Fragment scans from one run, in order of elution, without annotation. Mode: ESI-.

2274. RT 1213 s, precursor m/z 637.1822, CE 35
(503.2245, 100)
(510.9498, 5)
(539.2983, 2)
(576.9946, 11)
(590.7562, 6)
(619.2117, 13)

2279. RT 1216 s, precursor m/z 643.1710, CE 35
(217.0777, 1)
(303.0879, 13)
(321.1121, 9)
(437.1905, 2)
(479.0676, 26)
(497.2218, 18)
(539.1904, 39)
(625.0847, 100)

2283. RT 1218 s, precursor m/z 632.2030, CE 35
(503.1601, 100)

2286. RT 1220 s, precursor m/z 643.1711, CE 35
(303.0797, 11)
(304.1897, 11)
(479.0733, 7)
(480.0865, 24)
(497.1340, 10)
(498.2153, 10)
(539.1481, 7)
(540.2658, 31)
(625.4085, 10)
(626.1764, 100)

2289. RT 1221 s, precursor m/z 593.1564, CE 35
(401.0299, 16)
(417.3889, 12)
(434.8135, 8)
(447.0451, 10)
(503.2055, 100)
(504.0237, 10)
(505.2464, 20)
(531.0818, 13)
(547.4086, 67)
(548.9833, 11)

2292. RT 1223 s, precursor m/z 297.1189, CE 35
(88.9787, 10)
(101.0150, 19)
(112.9834, 23)
(118.9469, 9)
(131.0290, 6)
(135.0018, 100)
(142.9077, 8)
(160.8969, 36)
(178.8817, 17)
(193.0308, 4)

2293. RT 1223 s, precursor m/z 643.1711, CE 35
(303.0326, 8)
(304.2505, 5)
(321.1859, 3)
(437.1183, 5)
(479.1363, 11)
(480.2103, 13)
(498.3182, 7)
(539.1689, 7)
(540.2117, 37)
(626.1190, 100)

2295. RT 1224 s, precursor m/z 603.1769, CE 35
(339.1689, 3)
(377.2915, 4)
(411.2581, 9)
(439.1697, 6)
(471.2490, 35)
(493.1424, 6)
(525.2482, 20)
(543.1630, 100)
(557.1665, 6)
(571.2817, 7)

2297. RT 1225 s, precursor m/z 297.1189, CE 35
(89.0276, 9)
(100.9754, 19)
(113.0493, 19)
(119.0085, 11)
(130.9966, 5)
(135.0736, 100)
(143.0091, 16)
(159.0440, 4)
(160.9698, 43)
(178.9699, 21)

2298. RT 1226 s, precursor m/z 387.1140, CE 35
(153.0625, 3)
(197.1332, 2)
(225.1652, 4)
(267.0101, 2)
(297.1572, 3)
(341.2265, 100)

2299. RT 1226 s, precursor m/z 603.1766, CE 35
(361.2485, 3)
(377.1571, 3)
(411.0998, 9)
(439.0974, 3)
(471.2188, 45)
(493.1931, 4)
(511.0914, 3)
(525.2510, 25)
(543.1489, 100)
(571.0826, 7)

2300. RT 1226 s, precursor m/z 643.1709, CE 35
(303.1053, 13)
(304.1310, 7)
(322.1155, 4)
(476.9405, 3)
(479.0941, 7)
(480.2837, 19)
(498.0734, 13)
(539.2613, 16)
(540.2391, 18)
(626.1528, 100)

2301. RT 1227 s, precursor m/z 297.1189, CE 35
(101.1062, 19)
(102.0341, 13)
(112.9088, 16)
(113.9579, 21)
(135.0060, 100)
(135.9742, 96)
(160.9692, 27)
(161.9594, 53)
(179.0380, 9)
(180.0229, 20)

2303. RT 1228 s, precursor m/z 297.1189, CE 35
(88.9208, 9)
(101.0112, 18)
(112.9351, 21)
(117.0644, 5)
(119.0035, 15)
(134.9796, 100)
(143.0448, 14)
(159.0319, 3)
(160.9921, 44)
(178.9798, 21)

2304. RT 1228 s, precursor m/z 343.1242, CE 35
(297.1164, 100)

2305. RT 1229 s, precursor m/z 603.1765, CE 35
(361.0552, 3)
(377.2300, 3)
(411.1660, 10)
(439.2167, 4)
(471.1815, 38)
(493.0714, 4)
(511.2238, 4)
(525.1641, 23)
(543.1868, 100)
(571.2769, 6)

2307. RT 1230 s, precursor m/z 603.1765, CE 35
(411.1600, 5)
(412.1505, 7)
(440.1274, 4)
(471.1656, 11)
(472.1323, 34)
(494.2905, 4)
(526.1773, 23)
(543.4476, 20)
(544.3143, 100)
(572.3851, 4)

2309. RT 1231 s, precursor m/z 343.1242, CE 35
(297.1005, 100)

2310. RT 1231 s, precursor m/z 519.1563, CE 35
(219.1831, 16)
(221.0423, 52)
(273.0620, 5)
(352.1164, 7)
(390.1476, 9)
(425.4048, 8)
(429.4445, 6)
(471.4803, 7)
(473.3750, 100)
(475.0608, 7)

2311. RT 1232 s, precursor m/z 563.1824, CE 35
(220.9161, 100)
(264.9105, 71)
(297.1074, 54)
(337.3369, 5)
(341.2059, 30)
(458.8583, 23)
(491.3027, 8)
(518.5541, 6)
(526.1861, 6)
(545.2868, 6)

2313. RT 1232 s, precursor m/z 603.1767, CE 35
(265.2079, 16)
(283.0851, 9)
(317.1648, 8)
(329.1488, 5)
(397.2866, 7)
(415.2350, 16)
(544.2216, 5)
(545.2181, 5)
(573.2184, 100)
(587.1271, 6)

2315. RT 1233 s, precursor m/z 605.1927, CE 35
(247.1304, 4)
(265.1753, 17)
(283.1595, 13)
(317.0768, 8)
(329.1304, 4)
(397.1155, 6)
(415.2125, 20)
(485.2396, 3)
(511.2334, 4)
(573.1930, 100)

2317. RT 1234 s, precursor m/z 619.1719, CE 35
(411.1147, 8)
(429.2125, 99)
(453.3143, 7)
(471.2136, 35)
(525.2147, 9)
(543.1807, 58)
(569.2436, 4)
(575.2772, 5)
(587.1791, 100)
(601.1827, 27)

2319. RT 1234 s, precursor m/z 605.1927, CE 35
(265.0743, 12)
(266.1481, 5)
(283.1738, 7)
(284.1046, 7)
(317.1564, 4)
(318.1350, 5)
(416.1995, 13)
(573.3942, 23)
(574.2291, 100)
(588.2347, 5)

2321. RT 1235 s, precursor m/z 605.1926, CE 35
(265.1424, 13)
(283.1895, 11)
(317.1329, 8)
(397.2993, 6)
(415.1561, 12)
(485.2211, 3)
(511.1765, 4)
(529.2207, 3)
(573.2056, 100)
(587.3126, 4)

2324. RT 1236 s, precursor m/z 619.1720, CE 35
(411.2351, 8)
(429.1323, 96)
(453.2622, 6)
(471.1353, 38)
(525.2631, 8)
(543.2951, 57)
(569.1708, 5)
(575.2756, 5)
(587.1878, 100)
(601.1414, 28)

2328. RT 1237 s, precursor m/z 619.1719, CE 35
(411.2369, 7)
(429.1694, 96)
(453.1567, 7)
(471.2028, 37)
(525.2359, 8)
(543.2763, 53)
(569.2141, 4)
(575.2596, 5)
(587.1441, 100)
(601.1712, 31)

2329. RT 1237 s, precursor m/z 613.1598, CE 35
(210.2006, 3)
(254.1646, 4)
(272.1874, 4)
(306.1105, 100)
(344.2702, 6)
(345.9847, 7)
(347.2678, 4)
(440.9570, 3)
(484.2258, 2)
(569.2183, 17)

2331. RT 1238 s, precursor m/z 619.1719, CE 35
(429.2486, 37)
(430.2095, 59)
(471.3013, 13)
(472.2514, 27)
(526.2753, 9)
(543.1596, 8)
(544.3090, 51)
(587.1801, 7)
(588.1730, 100)
(602.2303, 34)

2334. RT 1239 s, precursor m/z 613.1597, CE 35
(206.9296, 4)
(306.1738, 100)
(345.1169, 5)
(347.2982, 11)
(438.7340, 14)
(484.2544, 5)
(498.5290, 5)
(512.2380, 11)
(569.0937, 22)
(580.4041, 5)

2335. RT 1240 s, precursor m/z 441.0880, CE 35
(193.1048, 16)
(235.0437, 1)
(319.3136, 1)
(337.2152, 2)
(341.0575, 4)
(377.0198, 1)
(379.0980, 92)
(397.0812, 100)
(411.1739, 1)
(423.1474, 2)

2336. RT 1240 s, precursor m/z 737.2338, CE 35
(265.2380, 5)
(317.1330, 4)
(377.2137, 2)
(397.3091, 9)
(415.2516, 5)
(529.8542, 2)
(547.2172, 9)
(687.0777, 3)
(705.2515, 100)
(719.2413, 4)

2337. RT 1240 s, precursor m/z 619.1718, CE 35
(429.1078, 37)
(430.1866, 65)
(471.2542, 12)
(472.2053, 21)
(526.3360, 12)
(543.5690, 8)
(544.2580, 68)
(587.5798, 23)
(588.3013, 100)
(602.2341, 39)

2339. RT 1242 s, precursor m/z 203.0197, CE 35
(68.9330, 39)
(72.9484, 9)
(86.9998, 13)
(96.9594, 100)
(114.9885, 39)
(128.9662, 12)
(140.9093, 79)
(158.1715, 6)
(158.9947, 10)
(185.0305, 17)

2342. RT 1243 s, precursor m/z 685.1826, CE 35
(217.0263, 3)
(303.1540, 3)
(321.0652, 9)
(345.1479, 7)
(521.2032, 18)
(539.0147, 6)
(581.1613, 17)
(625.1812, 13)
(641.1365, 2)
(667.1486, 100)

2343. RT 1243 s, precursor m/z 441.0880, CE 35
(193.1505, 19)
(209.9232, 2)
(309.1985, 2)
(341.2131, 8)
(351.0463, 2)
(379.1657, 89)
(395.1003, 2)
(397.2171, 100)
(410.9968, 27)
(423.0625, 6)

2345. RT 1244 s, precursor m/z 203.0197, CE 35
(68.9964, 46)
(72.9368, 10)
(86.9338, 15)
(97.0476, 100)
(98.9584, 6)
(114.9984, 44)
(128.9970, 14)
(140.9120, 88)
(159.1070, 11)
(184.9975, 19)

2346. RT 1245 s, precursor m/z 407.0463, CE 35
(191.1447, 6)
(203.0488, 84)
(233.1681, 13)
(254.2818, 13)
(303.0446, 68)
(305.9471, 12)
(361.0753, 10)
(362.9566, 15)
(377.1778, 14)
(389.0927, 100)

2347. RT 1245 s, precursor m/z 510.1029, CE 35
(202.9458, 30)
(305.9575, 100)
(318.3715, 8)
(320.0983, 15)
(337.9641, 8)
(345.8128, 12)
(406.1064, 61)
(450.1004, 9)
(466.2489, 10)
(479.7852, 17)

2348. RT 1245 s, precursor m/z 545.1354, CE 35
(202.9538, 100)
(325.1371, 5)
(331.3316, 8)
(336.9453, 6)
(370.9782, 17)
(400.9723, 14)
(446.9866, 9)
(485.1986, 6)
(500.0335, 5)
(515.1743, 5)

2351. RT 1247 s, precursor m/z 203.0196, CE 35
(69.0300, 38)
(72.8857, 11)
(79.0211, 5)
(86.9416, 13)
(97.0031, 100)
(114.9143, 40)
(129.0255, 12)
(140.9610, 77)
(159.1259, 8)
(184.9763, 18)

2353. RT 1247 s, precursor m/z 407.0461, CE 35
(192.1711, 7)
(203.0889, 79)
(232.9859, 25)
(275.0643, 11)
(303.0547, 100)
(306.0118, 16)
(307.2090, 6)
(361.1869, 9)
(370.9658, 6)
(388.9977, 67)

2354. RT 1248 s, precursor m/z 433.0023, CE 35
(173.0451, 3)
(191.0203, 100)
(203.0373, 9)
(241.0156, 1)
(304.2304, 1)
(315.9818, 1)
(329.0649, 7)
(401.9204, 2)
(402.9745, 11)
(414.9479, 20)

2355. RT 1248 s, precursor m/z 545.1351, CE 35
(202.9688, 100)
(355.3239, 10)
(359.3887, 8)
(370.9847, 6)
(401.4593, 26)
(441.1171, 22)
(447.0582, 5)
(485.0344, 11)
(526.8232, 33)
(528.1076, 4)

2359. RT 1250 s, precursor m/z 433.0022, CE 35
(173.0878, 1)
(191.0011, 100)
(203.0669, 7)
(306.1782, 3)
(328.9275, 12)
(402.3857, 2)
(403.1758, 5)
(415.0977, 14)

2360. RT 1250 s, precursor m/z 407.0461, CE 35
(191.0946, 5)
(193.1032, 5)
(198.8959, 3)
(202.9623, 30)
(233.0463, 21)
(274.9404, 14)
(285.0423, 3)
(302.9805, 100)
(306.2228, 7)
(389.0531, 68)

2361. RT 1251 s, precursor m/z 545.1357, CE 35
(203.0625, 100)
(340.8522, 6)
(371.0065, 6)
(400.8146, 6)
(438.7221, 8)
(447.0994, 15)
(480.9840, 9)
(514.8981, 23)
(526.9799, 11)
(528.0587, 6)

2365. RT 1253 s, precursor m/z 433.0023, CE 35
(173.0439, 1)
(191.0798, 100)
(203.0190, 6)
(241.1828, 1)
(306.2738, 2)
(327.7458, 2)
(329.0286, 8)
(403.0749, 1)
(414.9457, 16)

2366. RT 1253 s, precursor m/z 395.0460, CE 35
(142.8398, 44)
(270.7628, 27)
(273.0711, 27)
(275.1306, 70)
(306.0463, 50)
(309.0864, 30)
(316.2875, 36)
(332.9730, 36)
(334.3151, 100)
(335.3513, 53)

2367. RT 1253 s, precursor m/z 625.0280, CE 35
(394.0811, 1)
(415.1404, 3)
(420.9815, 79)
(433.0521, 100)

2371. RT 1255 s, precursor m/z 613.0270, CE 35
(317.0249, 3)
(403.0417, 5)
(421.0482, 100)

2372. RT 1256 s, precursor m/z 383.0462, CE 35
(124.8742, 4)
(159.0538, 6)
(179.1659, 7)
(190.9399, 5)
(251.0226, 10)
(267.2373, 4)
(295.0569, 7)
(323.1852, 37)
(338.9790, 14)
(341.1538, 100)

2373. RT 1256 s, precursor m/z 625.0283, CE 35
(190.9189, 4)
(213.0974, 3)
(316.8494, 2)
(328.9910, 3)
(420.9943, 52)
(433.0353, 100)
(491.0854, 6)
(526.9100, 1)
(541.0081, 6)

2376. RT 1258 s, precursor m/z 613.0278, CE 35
(316.9732, 2)
(403.0226, 2)
(421.1141, 100)
(595.1871, 1)

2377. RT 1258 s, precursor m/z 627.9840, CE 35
(228.9104, 2)
(332.0429, 6)
(403.3341, 2)
(436.9757, 100)
(513.1673, 6)
(524.9537, 2)
(540.4243, 2)
(556.3061, 3)
(584.8264, 3)
(611.4612, 8)

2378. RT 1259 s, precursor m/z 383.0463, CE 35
(190.9687, 16)
(218.1365, 4)
(283.1003, 6)
(294.7431, 10)
(321.0113, 5)
(323.0456, 53)
(336.9854, 22)
(339.2187, 6)
(341.1549, 100)
(365.2997, 12)

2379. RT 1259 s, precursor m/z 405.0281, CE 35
(173.0555, 2)
(191.0310, 100)
(196.9119, 2)
(212.9727, 2)
(283.0865, 1)
(301.0751, 4)
(343.0045, 2)
(387.0702, 14)

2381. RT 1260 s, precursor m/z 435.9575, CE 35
(199.9863, 12)
(257.9015, 58)
(288.0524, 6)
(301.7800, 34)
(331.8943, 100)
(345.4133, 7)
(346.0182, 14)
(392.0149, 26)
(417.2201, 8)
(417.9915, 70)

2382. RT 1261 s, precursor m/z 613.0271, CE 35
(403.0339, 6)
(420.9650, 100)
(594.7844, 1)

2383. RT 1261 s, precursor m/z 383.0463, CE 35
(202.2213, 6)
(221.1032, 4)
(252.9600, 5)
(294.8357, 6)
(323.1696, 47)
(337.2349, 11)
(338.8290, 3)
(341.2428, 100)
(353.9339, 2)
(355.2497, 4)

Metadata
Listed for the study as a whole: Petroselinum crispum, blank sample
Acquired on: LTQ-FT (Thermo Fisher Scientific)
This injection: cultivar: Paramount; organism: Petroselinum crispum; treatment: greenhouse grown
Title: LC-MS analysis of parsley
